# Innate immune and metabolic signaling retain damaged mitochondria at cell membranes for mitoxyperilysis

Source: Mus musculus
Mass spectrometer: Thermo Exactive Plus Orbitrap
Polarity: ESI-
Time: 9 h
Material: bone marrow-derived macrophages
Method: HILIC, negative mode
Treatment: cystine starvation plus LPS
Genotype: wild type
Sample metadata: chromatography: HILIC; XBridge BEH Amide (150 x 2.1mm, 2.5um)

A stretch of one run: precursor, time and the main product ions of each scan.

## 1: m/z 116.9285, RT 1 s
{99.9258=11 116.9285=100}

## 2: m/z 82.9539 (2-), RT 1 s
{66.9588=4 82.9539=100}

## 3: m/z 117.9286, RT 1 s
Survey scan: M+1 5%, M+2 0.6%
{100.9259=10 117.9287=100}

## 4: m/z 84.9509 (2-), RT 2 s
{68.9558=3 84.9510=100}

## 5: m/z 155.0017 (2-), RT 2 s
{51.2836=12 52.1585=14 52.6463=12 55.3785=13 58.6160=14 59.0132=100 61.3971=13 73.0290=18 73.8955=13 74.6371=14 76.2307=14 84.0961=13 87.7018=14 93.1777=14 96.2932=15 106.3333=16 117.1878=17 119.1115=18 139.2263=16 140.5028=13 162.4617=15}

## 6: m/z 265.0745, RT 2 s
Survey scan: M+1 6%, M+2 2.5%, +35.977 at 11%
{59.0133=100 85.0292=7 96.9600=26}

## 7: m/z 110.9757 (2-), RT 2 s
{79.9570=9 80.9649=2 95.9523=2 110.9757=100}

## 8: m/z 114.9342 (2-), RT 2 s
{71.0498=2 97.9313=13 114.9342=100}

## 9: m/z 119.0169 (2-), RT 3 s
{60.9745=3 76.9697=24 94.9805=12 101.0064=1 101.9242=14 117.0016=1 119.0170=100 137.0277=1}

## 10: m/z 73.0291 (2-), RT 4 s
{52.3462=1 53.0530=1 55.5192=1 55.5626=1 56.5757=1 61.1682=2 69.2644=2 73.0291=100 82.4655=1 84.2803=2 85.6803=2 85.9504=1}

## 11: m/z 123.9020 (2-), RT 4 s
{53.9805=1 56.5535=1 56.7805=1 56.9428=1 58.7325=1 61.5825=1 72.0728=1 74.7578=1 75.1993=1 76.6454=1 79.9571=7 83.0116=1 100.0821=1 116.9528=1 123.9021=100 130.8404=1 134.0907=1 138.0117=1}

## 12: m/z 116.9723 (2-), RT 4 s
{99.9258=100}

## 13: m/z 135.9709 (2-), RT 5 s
{55.1681=1 61.9749=1 77.8275=1 80.9649=6 97.1784=1 97.5391=1 108.0455=1 109.9420=23 125.2880=1 135.9710=100}

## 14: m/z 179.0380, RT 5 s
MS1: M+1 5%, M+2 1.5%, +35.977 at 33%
{59.0132=100 76.9551=15 110.9245=16 139.1287=16 147.0398=15 173.0501=17}

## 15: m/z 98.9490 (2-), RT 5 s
{51.6730=1 57.0339=1 79.9477=1 82.9540=1 83.1600=1 83.7434=1 85.4081=1 85.8982=1 88.0218=1 88.1913=1 93.5393=1 98.9490=100 106.9720=1 111.6101=1 114.1913=1}

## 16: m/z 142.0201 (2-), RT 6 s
{59.0133=77 60.0166=80 99.9258=100 109.9339=69 136.3765=4 136.9460=4 163.6882=4}

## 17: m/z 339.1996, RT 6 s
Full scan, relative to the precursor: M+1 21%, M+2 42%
{148.8896=1 157.0919=1 160.9740=1 183.0123=3 208.8209=1 243.0967=1 267.2954=1 293.1261=1 339.2001=100}

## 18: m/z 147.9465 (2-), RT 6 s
{103.9567=100 147.9469=10}

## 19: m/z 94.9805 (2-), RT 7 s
{76.9697=50 79.9570=15 94.9806=100}

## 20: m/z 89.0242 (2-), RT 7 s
{51.9753=6 59.0899=6 62.6359=6 63.0284=6 63.9656=6 64.7908=6 67.5196=6 68.3554=6 69.1431=5 70.1553=6 74.0560=7 89.0242=100}

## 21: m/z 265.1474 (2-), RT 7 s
{59.0132=94 85.0292=4 96.9600=43 265.1477=100}

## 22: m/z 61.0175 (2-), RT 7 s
{55.1890=1 59.3363=1 59.4284=1 61.0175=100 73.2605=1 75.2867=1 79.0984=1}

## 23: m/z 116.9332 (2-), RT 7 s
{99.9257=100}

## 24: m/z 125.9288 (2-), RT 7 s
{56.3145=2 66.4297=2 67.4247=2 74.5515=2 80.1948=2 108.2488=2 110.0665=2 112.2893=2 125.9288=100 142.6233=2}

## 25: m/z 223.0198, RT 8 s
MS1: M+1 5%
{50.9260=5 52.9478=6 59.0133=100 68.0299=5 84.9188=7 103.0648=6 141.0169=33 160.9444=7 164.9824=8}

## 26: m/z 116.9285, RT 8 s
{99.9257=11 116.9285=100}

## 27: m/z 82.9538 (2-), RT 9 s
{66.9587=4 82.9538=100}

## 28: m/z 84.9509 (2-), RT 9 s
{68.9558=4 84.9509=100}

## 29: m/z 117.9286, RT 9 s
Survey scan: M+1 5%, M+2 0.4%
{100.9259=10 117.9287=100}

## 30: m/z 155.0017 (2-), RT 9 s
{59.0133=66 73.0290=100 76.9417=63 85.6647=49 114.5335=58 122.5896=57 125.0269=55 141.9481=54 145.4324=66 151.8176=58 160.3412=55 167.8649=61}

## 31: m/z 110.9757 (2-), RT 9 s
{79.9571=10 80.9649=1 95.9521=3 110.9757=100}

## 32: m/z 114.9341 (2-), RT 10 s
{71.0498=2 97.9313=14 114.9343=100}

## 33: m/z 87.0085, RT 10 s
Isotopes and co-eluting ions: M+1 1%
{59.4169=13 62.3662=13 77.5738=12 87.0085=100}

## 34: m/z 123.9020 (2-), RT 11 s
{77.1943=1 79.9571=6 82.6587=1 96.2299=1 106.1769=1 123.9021=100 130.9093=1 144.9411=1}

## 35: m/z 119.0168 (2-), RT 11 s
{60.9746=2 76.9697=28 94.9805=11 99.9257=1 101.0065=1 101.9241=23 101.9298=3 117.0014=1 119.0170=100}

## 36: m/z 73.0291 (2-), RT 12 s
{72.9927=4 73.0291=100}

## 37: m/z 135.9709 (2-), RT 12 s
{62.1825=1 80.9649=6 109.9420=23 122.0936=1 130.7877=1 135.9710=100 142.1778=1}

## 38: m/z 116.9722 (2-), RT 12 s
{99.9258=100}

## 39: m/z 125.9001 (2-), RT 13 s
{51.1146=1 53.2099=1 53.6758=1 56.8786=1 61.8790=1 63.6972=1 74.4673=1 75.9105=1 76.3214=1 76.9839=1 78.0627=1 78.5518=1 84.3020=1 86.7909=1 87.6387=1 94.7110=1 94.7330=1 103.1774=1 104.3482=1 104.5135=1 110.6022=1 110.6163=1 114.6221=1 125.8999=100 136.5200=1 138.5281=1}

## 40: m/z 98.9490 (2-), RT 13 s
{50.4400=1 59.0133=1 63.1139=1 65.0563=1 67.0500=1 71.0132=1 77.0744=1 82.9540=1 93.8256=1 98.9490=100 110.1290=1 111.7542=1}

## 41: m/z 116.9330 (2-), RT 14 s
{99.9257=100}

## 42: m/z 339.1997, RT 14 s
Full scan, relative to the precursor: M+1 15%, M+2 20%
{116.9723=1 148.1351=1 176.0910=1 183.0123=3 256.9617=1 268.8929=1 278.9429=1 279.1288=1 339.2001=100}

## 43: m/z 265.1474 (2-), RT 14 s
{59.0133=94 85.0293=8 96.9600=38 265.1477=100}

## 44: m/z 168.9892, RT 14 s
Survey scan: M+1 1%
{51.0120=4 60.0341=5 66.8824=4 87.0086=5 150.9888=8 160.8878=6 164.0611=5 168.9893=100}

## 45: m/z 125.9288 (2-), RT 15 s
{55.1195=1 62.1938=2 67.6731=2 69.0936=1 74.2658=2 80.0068=1 93.9316=2 110.3061=2 114.2962=2 118.3827=2 121.4370=2 125.9289=100 127.6511=2}

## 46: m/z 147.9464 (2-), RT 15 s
{103.9567=100}

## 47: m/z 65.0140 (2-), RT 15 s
{55.0363=1 65.0140=100 71.8326=1 73.8977=1 78.0815=1 81.9952=1 83.9726=1}

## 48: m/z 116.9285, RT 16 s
{99.9258=11 116.9285=100}

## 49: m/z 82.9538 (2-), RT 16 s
{66.9587=4 82.9539=100}

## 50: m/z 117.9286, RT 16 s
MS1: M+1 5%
{100.9259=11 117.9287=100}

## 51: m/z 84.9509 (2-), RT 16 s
{68.9558=3 84.9509=100}
